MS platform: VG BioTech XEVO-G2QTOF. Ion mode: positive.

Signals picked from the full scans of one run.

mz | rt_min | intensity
468.253 | 7.27 | 1.7e2
114.015 | 7.27 | 1.4e2
143.038 | 7.28 | 2.2e2
111.520 | 7.28 | 3.6e2
153.126 | 7.28 | 1.5e2
149.131 | 7.28 | 1.3e2
111.523 | 7.29 | 2.5e2
102.012 | 7.29 | 1.6e2
204.141 | 7.29 | 2.3e2
169.976 | 7.29 | 2.0e2
199.166 | 7.29 | 1.7e2
113.012 | 7.29 | 1.6e2
163.043 | 7.29 | 1.2e2
110.018 | 7.29 | 2.0e2
199.171 | 7.29 | 1.8e2
91.502 | 7.29 | 1.5e2
147.927 | 7.29 | 1.2e2
130.046 | 7.30 | 2.2e2
102.032 | 7.30 | 1.1e2
163.037 | 7.31 | 3.5e2
139.987 | 7.31 | 2.8e2
223.988 | 7.31 | 1.7e2
182.962 | 7.31 | 1.4e2
149.933 | 7.31 | 1.3e2
182.958 | 7.32 | 1.4e2
500.235 | 7.33 | 1.5e2
181.156 | 7.33 | 1.2e2
186.959 | 7.33 | 1.5e2
537.198 | 7.33 | 1.3e2
165.985 | 7.34 | 1.3e2
190.955 | 7.34 | 2.2e2
224.161 | 7.34 | 2.1e2
147.931 | 7.34 | 1.8e2
185.152 | 7.34 | 1.6e2
171.148 | 7.34 | 1.2e2
169.982 | 7.34 | 1.1e2
499.235 | 7.35 | 3.3e2
186.955 | 7.35 | 2.1e2
178.054 | 7.35 | 1.8e2
230.245 | 7.35 | 1.4e2
110.019 | 7.35 | 2.4e2
113.014 | 7.35 | 1.9e2
112.519 | 7.35 | 1.5e2
141.983 | 7.36 | 1.5e2
147.934 | 7.36 | 1.5e2
195.992 | 7.36 | 1.4e2
153.132 | 7.36 | 1.2e2
199.165 | 7.37 | 1.8e2
142.124 | 7.37 | 1.7e2
224.164 | 7.37 | 2.5e2
153.127 | 7.37 | 2.4e2
156.989 | 7.37 | 1.7e2
295.226 | 7.37 | 1.6e2
186.957 | 7.38 | 2.1e2
90.508 | 7.38 | 1.5e2
449.110 | 7.38 | 1.5e2
182.964 | 7.39 | 2.0e2
253.217 | 7.39 | 1.7e2
111.518 | 7.39 | 1.2e2
163.036 | 7.39 | 2.5e2
91.502 | 7.39 | 1.5e2
182.986 | 7.39 | 1.4e2
186.982 | 7.40 | 1.6e2
115.961 | 7.40 | 1.3e2
102.035 | 7.40 | 1.3e2
171.150 | 7.41 | 1.4e2
185.153 | 7.41 | 1.3e2
147.073 | 7.41 | 1.4e2
188.959 | 7.42 | 1.7e2
186.977 | 7.42 | 1.2e2
896.697 | 7.44 | 2.5e2
900.283 | 7.44 | 1.6e2
171.135 | 7.44 | 1.4e2
1119.851 | 7.45 | 3.7e2
184.983 | 7.45 | 3.6e2
110.022 | 7.45 | 1.4e2
896.279 | 7.45 | 2.9e2
1120.605 | 7.45 | 2.4e2
1131.862 | 7.45 | 2.1e2
182.960 | 7.45 | 1.4e2
906.288 | 7.45 | 1.4e2
896.296 | 7.46 | 2.1e2
905.883 | 7.46 | 1.7e2
896.888 | 7.46 | 1.7e2
1120.374 | 7.46 | 3.0e2
128.951 | 7.46 | 1.6e2
896.506 | 7.46 | 1.5e2
1120.115 | 7.47 | 3.6e2
896.100 | 7.47 | 2.7e2
507.196 | 7.47 | 1.2e2
1119.614 | 7.47 | 1.2e2
158.957 | 7.47 | 3.0e2
906.078 | 7.47 | 1.3e2
148.060 | 7.48 | 1.7e2
484.269 | 7.48 | 4.0e2
139.987 | 7.48 | 3.8e2
184.988 | 7.48 | 3.0e2
896.079 | 7.48 | 1.3e2
1004.826 | 7.48 | 1.2e2
131.535 | 7.48 | 1.2e2
142.117 | 7.48 | 1.2e2
147.932 | 7.49 | 1.7e2
1132.606 | 7.49 | 1.2e2
485.272 | 7.49 | 2.4e2
905.891 | 7.49 | 2.1e2
186.956 | 7.49 | 1.6e2
140.995 | 7.49 | 1.2e2
498.281 | 7.50 | 2.0e2
153.130 | 7.50 | 1.7e2
906.289 | 7.50 | 1.4e2
906.098 | 7.50 | 1.4e2
190.956 | 7.50 | 2.2e2
171.147 | 7.50 | 1.9e2
130.048 | 7.51 | 2.5e2
102.012 | 7.51 | 1.6e2
1007.067 | 7.51 | 1.4e2
1120.358 | 7.51 | 1.9e2
153.126 | 7.51 | 1.9e2
1120.618 | 7.51 | 1.6e2
896.899 | 7.51 | 1.2e2
223.986 | 7.52 | 1.7e2
171.138 | 7.52 | 1.2e2
281.252 | 7.52 | 1.2e2
905.680 | 7.54 | 2.2e2
90.502 | 7.54 | 2.1e2
130.967 | 7.54 | 2.1e2
253.212 | 7.55 | 1.5e2
94.045 | 7.55 | 1.2e2
111.521 | 7.55 | 2.6e2
223.986 | 7.55 | 1.8e2
316.284 | 7.56 | 3.1e2
199.170 | 7.56 | 1.7e2
163.036 | 7.57 | 2.4e2
149.931 | 7.57 | 2.1e2
142.122 | 7.57 | 2.0e2
269.211 | 7.57 | 1.4e2
1007.082 | 7.57 | 1.1e2
171.992 | 7.57 | 1.6e2
185.151 | 7.58 | 1.3e2
141.983 | 7.58 | 1.2e2
143.036 | 7.58 | 1.2e2
130.005 | 7.58 | 2.2e2
186.978 | 7.58 | 1.3e2
188.953 | 7.61 | 1.3e2
176.093 | 7.61 | 1.2e2
224.163 | 7.61 | 2.1e2
113.017 | 7.61 | 1.9e2
102.015 | 7.61 | 1.2e2
163.041 | 7.61 | 2.6e2
91.504 | 7.61 | 1.8e2
171.145 | 7.61 | 1.6e2
89.507 | 7.61 | 1.2e2
143.039 | 7.62 | 2.3e2
182.959 | 7.62 | 1.5e2
223.991 | 7.62 | 1.5e2
153.128 | 7.63 | 2.4e2
153.125 | 7.63 | 2.5e2
148.061 | 7.63 | 1.8e2
130.009 | 7.64 | 2.8e2
102.010 | 7.64 | 1.2e2
147.929 | 7.64 | 1.7e2
139.987 | 7.65 | 4.3e2
110.022 | 7.65 | 2.6e2
251.138 | 7.65 | 1.2e2
151.033 | 7.65 | 1.2e2
113.016 | 7.65 | 2.4e2
131.535 | 7.65 | 1.3e2
186.980 | 7.65 | 1.9e2
156.990 | 7.65 | 1.5e2
141.981 | 7.65 | 1.3e2
130.964 | 7.66 | 1.6e2
213.181 | 7.66 | 1.4e2
128.951 | 7.66 | 1.3e2
90.505 | 7.66 | 4.1e2
130.050 | 7.66 | 2.3e2
186.957 | 7.67 | 2.0e2
112.519 | 7.67 | 1.9e2
185.156 | 7.67 | 1.4e2
134.044 | 7.67 | 1.2e2
188.958 | 7.67 | 1.7e2
251.200 | 7.68 | 2.4e2
144.981 | 7.68 | 1.3e2
1000.567 | 7.69 | 1.8e2
197.155 | 7.69 | 1.4e2
251.196 | 7.70 | 2.1e2
305.565 | 7.70 | 1.4e2
1000.306 | 7.70 | 1.3e2
308.110 | 7.71 | 3.5e2
325.588 | 7.71 | 3.2e2
111.522 | 7.71 | 2.9e2
556.262 | 7.71 | 2.6e2
327.084 | 7.71 | 2.1e2
251.205 | 7.71 | 1.7e2
345.596 | 7.71 | 3.0e2
305.072 | 7.71 | 2.2e2
552.229 | 7.71 | 1.8e2
1059.350 | 7.71 | 1.7e2
449.232 | 7.71 | 1.6e2
651.145 | 7.71 | 1.6e2
269.216 | 7.73 | 1.6e2
90.507 | 7.77 | 2.8e2
186.982 | 7.77 | 2.2e2
308.118 | 7.77 | 2.0e2
305.082 | 7.77 | 1.4e2
179.141 | 7.77 | 1.3e2
195.992 | 7.77 | 1.3e2
316.104 | 7.77 | 1.2e2
181.161 | 7.78 | 1.2e2
163.041 | 7.79 | 2.1e2
143.038 | 7.79 | 1.8e2
295.226 | 7.80 | 1.8e2
197.154 | 7.80 | 1.4e2
130.007 | 7.80 | 2.7e2
112.518 | 7.80 | 2.2e2
171.151 | 7.80 | 1.6e2
325.089 | 7.80 | 1.6e2
186.954 | 7.80 | 1.5e2
381.073 | 7.80 | 1.2e2
163.149 | 7.81 | 1.2e2
113.016 | 7.82 | 2.7e2
307.164 | 7.82 | 2.0e2
91.505 | 7.82 | 1.3e2
381.083 | 7.82 | 1.2e2
182.962 | 7.82 | 1.7e2
223.988 | 7.82 | 1.4e2
153.126 | 7.83 | 1.4e2
130.966 | 7.83 | 1.2e2
190.959 | 7.83 | 1.4e2
163.036 | 7.84 | 2.6e2
1000.062 | 7.84 | 1.6e2
224.161 | 7.84 | 3.3e2
128.949 | 7.84 | 1.2e2
269.211 | 7.85 | 2.0e2
171.146 | 7.85 | 1.5e2
142.991 | 7.85 | 1.4e2
141.983 | 7.85 | 1.5e2
169.975 | 7.85 | 1.7e2
181.156 | 7.85 | 1.4e2
251.139 | 7.85 | 1.3e2
1000.319 | 7.86 | 2.4e2
91.505 | 7.86 | 1.9e2
143.037 | 7.86 | 1.8e2
199.167 | 7.86 | 2.8e2
130.050 | 7.86 | 2.1e2
269.215 | 7.86 | 2.0e2
186.982 | 7.87 | 2.0e2
112.518 | 7.87 | 1.8e2
427.318 | 7.87 | 1.5e2
186.955 | 7.87 | 1.4e2
224.167 | 7.88 | 1.4e2
1000.057 | 7.89 | 1.6e2
128.106 | 7.89 | 1.4e2
163.039 | 7.89 | 3.0e2
281.248 | 7.89 | 2.2e2
149.929 | 7.89 | 1.8e2
143.042 | 7.89 | 1.6e2
111.524 | 7.89 | 1.5e2
142.127 | 7.89 | 1.2e2
131.533 | 7.90 | 1.6e2
186.987 | 7.90 | 1.3e2
91.501 | 7.90 | 1.2e2
223.988 | 7.90 | 2.5e2
211.170 | 7.90 | 1.6e2
128.950 | 7.93 | 2.0e2
102.033 | 7.93 | 1.7e2
213.186 | 7.93 | 2.1e2
131.535 | 7.93 | 1.7e2
149.932 | 7.93 | 1.5e2
279.233 | 7.93 | 1.3e2
253.216 | 7.94 | 1.8e2
165.982 | 7.94 | 1.8e2
188.957 | 7.94 | 2.1e2
295.238 | 7.94 | 1.3e2
1000.084 | 7.94 | 1.2e2
141.983 | 7.94 | 1.9e2
128.947 | 7.94 | 1.4e2
251.199 | 7.95 | 2.1e2
156.992 | 7.96 | 1.7e2
112.518 | 7.96 | 1.9e2
185.153 | 7.96 | 1.7e2
130.966 | 7.96 | 2.2e2
163.040 | 7.97 | 2.5e2
199.166 | 7.97 | 1.9e2
293.212 | 7.97 | 1.6e2
113.017 | 7.97 | 2.2e2
186.982 | 7.97 | 2.2e2
158.005 | 7.98 | 3.8e2
269.213 | 7.98 | 1.7e2
197.150 | 7.98 | 1.4e2
281.254 | 7.99 | 2.7e2
449.106 | 7.99 | 1.5e2
169.975 | 7.99 | 1.2e2
223.989 | 7.99 | 2.0e2
131.532 | 7.99 | 1.6e2
213.181 | 7.99 | 1.3e2
251.203 | 8.00 | 1.3e2
281.248 | 8.00 | 2.8e2
227.201 | 8.00 | 1.8e2
184.992 | 8.01 | 2.1e2
195.994 | 8.01 | 1.2e2
110.019 | 8.01 | 3.1e2
91.505 | 8.01 | 1.9e2
186.959 | 8.01 | 1.4e2
158.957 | 8.01 | 2.5e2
282.247 | 8.02 | 1.2e2
153.126 | 8.02 | 2.1e2
156.994 | 8.02 | 1.3e2
112.516 | 8.03 | 1.9e2
184.981 | 8.03 | 3.9e2
90.501 | 8.03 | 1.8e2
279.236 | 8.03 | 1.2e2
295.229 | 8.04 | 1.5e2
224.162 | 8.04 | 2.2e2
186.983 | 8.05 | 2.1e2
223.985 | 8.05 | 1.6e2
110.020 | 8.06 | 3.1e2
130.008 | 8.06 | 2.7e2
182.961 | 8.06 | 1.8e2
143.039 | 8.06 | 1.8e2
130.050 | 8.06 | 2.3e2
297.243 | 8.06 | 2.2e2
188.957 | 8.06 | 1.8e2
195.991 | 8.06 | 1.2e2
251.207 | 8.06 | 1.2e2
281.247 | 8.07 | 3.0e2
147.933 | 8.07 | 1.9e2
190.957 | 8.07 | 1.6e2
186.961 | 8.07 | 1.2e2
148.060 | 8.08 | 1.6e2
158.955 | 8.08 | 1.2e2
171.148 | 8.10 | 1.4e2
381.076 | 8.10 | 1.3e2
281.241 | 8.11 | 1.8e2
129.126 | 8.11 | 1.4e2
491.251 | 8.11 | 1.2e2
157.998 | 8.12 | 3.7e2
224.166 | 8.12 | 2.7e2
112.519 | 8.12 | 2.1e2
279.227 | 8.12 | 1.4e2
102.033 | 8.12 | 1.2e2
251.192 | 8.13 | 1.5e2
94.045 | 8.14 | 1.1e2
129.128 | 8.14 | 1.4e2
163.038 | 8.15 | 2.9e2
491.245 | 8.15 | 1.1e2
139.987 | 8.15 | 4.3e2
186.983 | 8.15 | 2.2e2
182.959 | 8.15 | 1.2e2
513.406 | 8.16 | 1.6e2
169.980 | 8.16 | 1.4e2
279.229 | 8.16 | 2.0e2
281.241 | 8.17 | 2.1e2
251.203 | 8.17 | 1.7e2
102.012 | 8.17 | 1.6e2
158.964 | 8.17 | 2.2e2
190.958 | 8.18 | 1.6e2
94.044 | 8.18 | 1.2e2
158.960 | 8.18 | 3.6e2
184.983 | 8.18 | 3.5e2
387.202 | 8.18 | 2.8e2
139.992 | 8.18 | 1.7e2
167.144 | 8.18 | 1.2e2
113.017 | 8.19 | 3.7e2
281.252 | 8.19 | 2.8e2
160.095 | 8.19 | 1.2e2
151.034 | 8.19 | 1.7e2
279.237 | 8.19 | 1.6e2
142.120 | 8.20 | 3.5e2
224.162 | 8.20 | 2.1e2
163.037 | 8.20 | 2.1e2
149.930 | 8.20 | 1.6e2
171.143 | 8.20 | 1.4e2
148.061 | 8.20 | 1.5e2
143.034 | 8.20 | 1.2e2
281.245 | 8.21 | 2.6e2
130.047 | 8.21 | 1.7e2
153.129 | 8.21 | 2.1e2
169.978 | 8.21 | 1.9e2
111.518 | 8.21 | 1.3e2
295.230 | 8.22 | 1.8e2
158.002 | 8.22 | 3.9e2
224.158 | 8.22 | 1.2e2
188.957 | 8.23 | 1.9e2
251.201 | 8.23 | 1.6e2
128.108 | 8.23 | 1.2e2
158.964 | 8.24 | 2.6e2
156.989 | 8.24 | 2.1e2
199.132 | 8.24 | 1.6e2
142.125 | 8.24 | 1.4e2
156.993 | 8.24 | 2.1e2
130.968 | 8.27 | 1.5e2
167.104 | 8.27 | 1.3e2
211.171 | 8.27 | 1.3e2
281.248 | 8.28 | 3.1e2
223.986 | 8.28 | 2.1e2
158.007 | 8.29 | 1.8e2
171.149 | 8.29 | 1.5e2
165.985 | 8.29 | 1.3e2
167.142 | 8.29 | 1.8e2
90.509 | 8.29 | 2.3e2
